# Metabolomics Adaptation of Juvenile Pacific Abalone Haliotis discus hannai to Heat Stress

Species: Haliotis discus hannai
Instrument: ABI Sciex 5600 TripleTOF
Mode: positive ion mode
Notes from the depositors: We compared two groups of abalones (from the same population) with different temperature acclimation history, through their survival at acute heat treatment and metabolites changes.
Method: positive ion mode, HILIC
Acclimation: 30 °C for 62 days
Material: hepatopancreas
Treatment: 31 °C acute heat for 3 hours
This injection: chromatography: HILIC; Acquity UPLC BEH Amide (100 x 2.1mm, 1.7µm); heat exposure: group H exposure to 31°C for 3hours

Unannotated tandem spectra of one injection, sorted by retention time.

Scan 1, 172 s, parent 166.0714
149.050 <100>
124.055 <61>
121.055 <3>
107.028 <9>
96.058 <6>
94.044 <3>
79.033 <4>
69.048 <7>
67.035 <3>
42.038 <5>

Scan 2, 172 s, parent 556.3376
542.311 <78>
538.323 <11>
524.304 <18>
258.106 <4>
184.073 <95>
125.001 <1>
104.110 <100>
86.099 <4>
60.082 <1>

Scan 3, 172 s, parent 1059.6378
1059.625 <100>
1037.632 <37>
619.383 <1>
544.336 <5>
542.308 <2>
536.362 <1>
516.304 <4>
494.344 <1>
184.075 <2>
104.110 <1>

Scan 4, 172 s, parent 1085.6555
1059.611 <100>
645.401 <2>
619.410 <2>
570.347 <3>
544.333 <11>
543.323 <2>
542.318 <9>
518.320 <2>
516.310 <4>
184.077 <2>

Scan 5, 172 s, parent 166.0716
166.075 <29>
149.052 <100>
124.055 <65>
121.056 <3>
107.028 <9>
96.059 <5>
79.031 <4>
69.049 <6>
55.033 <3>
42.038 <4>

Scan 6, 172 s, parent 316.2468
283.043 <5>
257.181 <2>
166.073 <7>
155.140 <2>
149.050 <17>
144.103 <2>
124.052 <18>
107.027 <2>
85.031 <100>
60.083 <10>

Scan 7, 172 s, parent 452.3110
452.311 <18>
434.296 <30>
378.274 <11>
298.311 <34>
280.296 <100>
184.071 <5>
155.014 <7>
98.987 <5>
58.067 <4>
44.051 <28>

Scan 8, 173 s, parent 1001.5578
556.329 <13>
538.323 <5>
502.284 <65>
501.267 <10>
500.270 <100>
482.252 <2>
361.270 <18>
359.259 <20>
184.073 <7>
104.106 <3>

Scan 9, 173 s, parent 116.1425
86.100 <12>
81.076 <3>
79.059 <2>
74.932 <2>
72.085 <100>
70.070 <1>
60.086 <1>
58.069 <8>
55.062 <1>
44.055 <3>

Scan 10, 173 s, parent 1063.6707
625.441 <9>
564.292 <37>
542.315 <64>
522.347 <53>
500.273 <100>
359.261 <17>
104.110 <24>

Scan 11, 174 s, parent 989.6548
571.388 <12>
522.350 <62>
490.281 <36>
468.304 <48>
184.073 <100>

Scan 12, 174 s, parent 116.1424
116.145 <7>
88.116 <1>
86.101 <14>
72.084 <100>
60.086 <1>
58.070 <7>
44.053 <5>

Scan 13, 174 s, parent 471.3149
471.317 <5>
454.345 <13>
450.290 <11>
436.334 <5>
187.082 <21>
186.078 <100>
185.077 <66>
184.077 <95>
87.099 <4>
86.096 <7>

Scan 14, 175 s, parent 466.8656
416.338 <12>
283.216 <1>
185.076 <35>
184.075 <100>
145.048 <2>
125.001 <2>
104.111 <2>
98.986 <1>
86.101 <4>
85.030 <4>

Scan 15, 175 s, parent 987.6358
964.384 <1>
963.624 <100>
520.329 <4>
518.318 <1>
496.350 <3>
468.302 <6>
184.075 <3>

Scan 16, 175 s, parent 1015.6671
991.652 <100>
990.652 <1>
599.427 <2>
520.342 <2>
518.308 <1>
496.331 <9>

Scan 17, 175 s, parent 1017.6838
1016.127 <12>
1015.639 <100>
625.431 <5>
522.347 <10>
521.349 <5>
520.329 <7>
518.321 <10>
498.327 <5>
497.339 <5>
496.334 <15>

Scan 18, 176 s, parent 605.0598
520.332 <100>
502.322 <21>
443.260 <2>
337.285 <2>
258.113 <2>
186.083 <2>
185.076 <2>
184.075 <78>
104.109 <45>
86.099 <3>

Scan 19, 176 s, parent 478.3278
478.322 <100>
419.252 <14>
337.272 <92>
335.257 <25>
184.069 <9>
86.098 <20>
85.031 <4>
81.073 <5>
67.056 <5>
44.051 <4>

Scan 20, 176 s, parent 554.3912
536.270 <6>
496.333 <88>
482.326 <7>
478.331 <6>
464.292 <4>
242.013 <3>
184.071 <41>
168.082 <3>
104.109 <100>
86.102 <3>

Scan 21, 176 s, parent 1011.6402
619.406 <19>
599.435 <29>
518.323 <19>
516.310 <100>
510.340 <19>
496.333 <86>
494.319 <29>
184.075 <29>
135.018 <67>
104.110 <29>

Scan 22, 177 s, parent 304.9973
135.016 <100>
119.995 <4>
104.971 <1>

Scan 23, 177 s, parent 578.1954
547.148 <100>
520.328 <7>
506.326 <10>
481.191 <5>
461.130 <5>
365.306 <5>
289.097 <5>
261.106 <10>
184.077 <7>
104.112 <17>

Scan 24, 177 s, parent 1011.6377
1011.627 <100>
619.396 <3>
578.196 <1>
547.148 <7>
520.225 <1>
518.294 <1>
516.310 <7>
496.323 <4>
494.319 <3>
104.106 <4>

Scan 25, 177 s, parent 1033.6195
1011.614 <100>
1011.069 <2>
997.566 <2>
538.270 <2>
518.336 <2>
516.294 <5>
498.285 <2>
496.314 <5>
494.322 <2>
104.112 <2>

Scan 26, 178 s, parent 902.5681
625.503 <16>
518.317 <100>
500.304 <13>
258.111 <1>
185.079 <1>
184.079 <55>
125.004 <1>
104.109 <31>
86.097 <1>
60.084 <2>

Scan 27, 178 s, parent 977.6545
977.641 <100>
713.053 <8>
625.493 <13>
585.409 <8>
502.283 <21>
496.336 <8>
482.314 <8>
476.284 <13>
335.270 <4>
104.112 <4>

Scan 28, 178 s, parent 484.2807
466.323 <15>
301.262 <3>
260.103 <3>
186.078 <33>
185.075 <36>
184.073 <76>
106.113 <13>
105.114 <39>
104.110 <100>
86.098 <6>

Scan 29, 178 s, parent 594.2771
577.264 <67>
576.167 <33>
505.210 <33>
478.255 <33>
446.225 <33>
262.049 <100>
187.111 <29>
185.071 <29>
184.073 <100>
104.109 <67>

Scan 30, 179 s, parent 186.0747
144.069 <67>
138.063 <100>
112.115 <67>
97.034 <67>
96.047 <67>
83.053 <67>
70.074 <67>
57.048 <33>
44.051 <67>
43.019 <33>
